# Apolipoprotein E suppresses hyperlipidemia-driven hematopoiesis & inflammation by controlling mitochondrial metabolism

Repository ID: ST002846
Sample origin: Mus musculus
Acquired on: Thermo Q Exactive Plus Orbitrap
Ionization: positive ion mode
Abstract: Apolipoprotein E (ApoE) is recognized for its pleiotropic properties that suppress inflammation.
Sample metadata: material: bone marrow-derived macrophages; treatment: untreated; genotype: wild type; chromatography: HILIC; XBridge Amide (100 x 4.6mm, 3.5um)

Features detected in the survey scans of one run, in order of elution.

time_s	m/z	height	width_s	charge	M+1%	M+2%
317	241.118	5.7e4	44	-	-	-
318	373.061	3.1e5	15	1	22	-
318	836.541	2.5e5	10	1	56	-
318	249.029	2.0e5	25	-	-	-
318	279.120	1.1e5	32	-	-	-
318	323.183	9.4e4	39	-	-	-
318	321.131	8.5e4	37	-	-	-
318	303.141	6.6e4	19	-	-	-
318	309.167	6.1e4	40	-	-	-
318	274.238	5.8e4	44	-	-	-
320	281.090	4.3e5	69	-	-	-
320	812.542	3.8e5	10	1	41	23
320	546.401	2.7e5	29	1	32	-
320	838.556	2.7e5	10	1	45	-
320	357.087	2.3e5	15	-	-	-
320	158.843	1.7e5	41	-	-	-
320	142.869	1.5e5	44	-	-	-
320	339.156	9.3e4	44	-	-	-
320	372.311	8.7e4	15	-	-	-
320	114.893	8.6e4	58	-	-	-
320	453.209	7.4e4	30	-	-	-
320	311.146	7.1e4	15	-	-	-
320	480.344	6.1e4	10	-	-	-
320	325.162	5.6e4	12	-	-	-
322	95.060	1.8e6	125	-	-	-
322	233.055	4.6e5	27	-	-	-
322	788.540	1.2e5	10	-	-	-
322	302.305	7.4e4	15	-	-	-
325	171.141	6.8e5	15	-	-	-
325	208.150	3.3e5	22	-	-	-
325	217.081	3.2e5	29	-	-	-
325	171.139	2.4e5	25	-	-	-
325	202.168	1.4e5	25	-	-	-
325	171.137	1.3e5	34	-	-	-
325	122.096	1.2e5	49	-	-	-
325	331.173	1.1e5	47	-	-	-
325	153.139	8.7e4	34	-	-	-
325	211.119	8.4e4	34	-	-	-
325	102.091	7.8e4	22	-	-	-
327	524.371	8.8e5	12	1	33	-
327	67.042	3.3e5	118	-	-	-
327	876.556	1.2e5	8	-	-	-
327	227.104	1.0e5	93	-	-	-
327	267.063	7.2e4	41	-	-	-
327	379.264	6.7e4	24	-	-	-
327	423.215	5.7e4	19	-	-	-
328	171.146	1.3e6	22	-	-	-
328	136.940	9.3e5	56	-	-	-
328	287.146	6.5e5	41	1	15	-
328	154.123	6.3e5	30	1	10	-
328	544.339	3.3e5	8	1	38	26
328	522.355	3.0e5	10	1	27	-
328	202.170	2.9e5	25	-	-	-
328	219.039	2.7e5	39	-	-	-
328	140.002	2.0e5	49	-	-	-
328	142.159	1.7e5	30	-	-	-
328	208.146	1.6e5	22	-	-	-
328	466.329	1.6e5	14	-	-	-
328	156.845	1.6e5	44	-	-	-
328	235.013	1.4e5	27	-	-	-
328	181.108	1.3e5	36	-	-	-
328	140.871	1.3e5	42	-	-	-
328	80.948	1.2e5	32	-	-	-
328	303.120	1.2e5	35	-	-	-
328	203.178	1.1e5	20	-	-	-
328	247.034	9.7e4	30	-	-	-
328	176.092	8.8e4	83	-	-	-
328	202.144	8.6e4	34	-	-	-
328	421.217	8.2e4	20	-	-	-
328	134.081	7.9e4	47	-	-	-
328	359.167	7.1e4	41	-	-	-
328	288.087	7.0e4	46	-	-	-
328	231.060	6.9e4	24	-	-	-
328	202.165	6.6e4	12	-	-	-
328	331.204	6.3e4	10	-	-	-
330	146.019	4.0e5	56	-	-	-
330	112.896	2.6e5	58	-	-	-
330	377.267	2.5e5	24	-	-	-
330	246.206	2.2e5	40	-	-	-
330	265.165	1.9e5	52	-	-	-
330	186.995	1.8e5	35	-	-	-
330	203.065	1.6e5	35	-	-	-
330	84.057	1.4e5	125	-	-	-
330	265.179	1.3e5	27	-	-	-
330	475.325	1.2e5	29	-	-	-
330	402.097	1.1e5	39	-	-	-
330	289.033	9.6e4	44	-	-	-
330	388.183	8.0e4	51	-	-	-
330	439.329	7.6e4	15	-	-	-
330	510.355	6.9e4	7	-	-	-
330	386.124	6.8e4	41	-	-	-
330	220.998	6.7e4	34	-	-	-
330	464.313	6.5e4	7	-	-	-
330	187.144	6.4e4	30	-	-	-
330	261.050	6.1e4	15	-	-	-
330	221.018	6.0e4	37	-	-	-
332	496.339	1.2e6	10	1	26	-
332	172.146	5.9e5	34	-	-	-
332	202.969	2.8e5	52	-	-	-
332	438.297	2.8e5	10	-	-	-
332	235.071	1.5e5	46	-	-	-
332	408.298	1.4e5	22	-	-	-
332	530.324	1.3e5	12	-	-	-
332	204.123	8.6e4	46	-	-	-
332	170.111	6.6e4	12	-	-	-
332	161.993	6.2e4	44	-	-	-
332	301.163	5.9e4	39	-	-	-
332	150.058	5.8e4	12	-	-	-
332	225.052	5.7e4	29	-	-	-
334	218.943	2.0e5	51	-	-	-
334	518.321	1.2e5	8	-	-	-
334	528.308	1.1e5	12	-	-	-
334	345.188	9.8e4	34	-	-	-
334	235.119	8.1e4	36	-	-	-
334	171.166	6.0e4	17	-	-	-
335	199.999	2.7e5	80	-	-	-
335	482.360	1.8e5	12	-	-	-
335	138.938	1.4e5	52	-	-	-
335	205.024	1.3e5	37	-	-	-
335	219.097	1.0e5	54	-	-	-
335	161.137	6.1e4	14	-	-	-
335	121.974	5.7e4	25	-	-	-
337	502.292	9.9e5	12	1	27	-
337	482.324	3.0e5	12	1	22	-
337	222.005	2.6e5	47	-	-	-
337	202.190	2.5e5	25	-	-	-
337	171.159	2.1e5	27	-	-	-
337	526.292	1.4e5	12	-	-	-
337	171.070	1.4e5	25	-	-	-
337	202.193	1.1e5	20	-	-	-
337	170.097	9.6e4	22	-	-	-
337	524.274	9.1e4	8	-	-	-
337	171.164	9.1e4	29	-	-	-
337	251.045	7.3e4	35	-	-	-
337	255.159	6.7e4	20	-	-	-
337	278.955	6.4e4	22	-	-	-
337	207.039	6.4e4	19	-	-	-
337	183.102	6.3e4	30	-	-	-
339	104.992	9.2e5	52	-	-	-
339	199.001	9.1e5	68	-	-	-
339	171.143	6.2e5	19	-	-	-
339	309.126	5.9e5	36	-	-	-
339	202.172	3.0e5	22	-	-	-
339	136.112	1.2e5	27	-	-	-
339	480.308	1.0e5	8	-	-	-
339	172.112	8.3e4	15	-	-	-
339	98.919	8.1e4	53	-	-	-
339	147.168	7.8e4	69	-	-	-
340	160.133	5.7e5	22	-	-	-
340	83.063	9.2e4	20	-	-	-
340	129.139	9.0e4	34	-	-	-
340	206.027	8.3e4	51	-	-	-
340	171.133	6.7e4	30	-	-	-
340	122.964	6.7e4	46	-	-	-
342	165.051	1.2e6	51	1	11	-
342	120.966	1.0e6	56	-	-	-
342	200.997	3.2e5	71	-	-	-
342	158.165	1.7e5	83	-	-	-
342	171.125	1.2e5	30	-	-	-
342	166.123	8.5e4	10	-	-	-
342	207.003	8.1e4	25	-	-	-
342	171.171	7.1e4	12	-	-	-
344	190.144	9.8e5	20	1	10	-
344	252.109	2.2e5	31	-	-	-
344	200.034	1.1e5	24	-	-	-
344	184.057	1.1e5	22	-	-	-
344	171.162	1.1e5	29	-	-	-
344	162.128	9.3e4	12	-	-	-
345	680.928	1.7e5	10	-	-	-
345	686.430	1.5e5	10	-	-	-
345	626.952	1.5e5	12	-	-	-
345	763.474	1.4e5	15	-	-	-
345	714.197	1.1e5	14	-	-	-
345	691.934	1.1e5	14	-	-	-
345	686.680	9.5e4	8	-	-	-
345	697.688	8.2e4	7	-	-	-
345	102.066	7.3e4	29	-	-	-
347	675.868	2.6e5	12	-	-	-
347	685.764	2.3e5	10	-	-	-
347	656.190	2.2e5	12	3	72	-
347	661.194	2.2e5	8	-	-	-
347	651.298	1.9e5	7	3	75	-
347	675.645	1.9e5	10	3	112	-
347	646.519	1.9e5	9	3	70	-
347	646.296	1.8e5	7	3	90	-
347	641.739	1.8e5	8	-	-	-
347	651.189	1.6e5	7	3	95	-
347	631.844	1.5e5	9	-	-	-
347	746.966	1.4e5	9	-	-	-
347	636.848	1.3e5	7	-	-	-
347	660.972	1.3e5	9	-	-	-
347	676.199	1.2e5	8	-	-	-
347	752.593	1.2e5	8	-	-	-
347	747.344	1.2e5	7	-	-	-
347	752.467	1.2e5	15	-	-	-
347	671.201	1.2e5	14	-	-	-
347	661.416	1.2e5	10	-	-	-
347	690.878	1.1e5	10	-	-	-
347	702.943	1.1e5	14	2	63	-
347	758.098	1.0e5	7	-	-	-
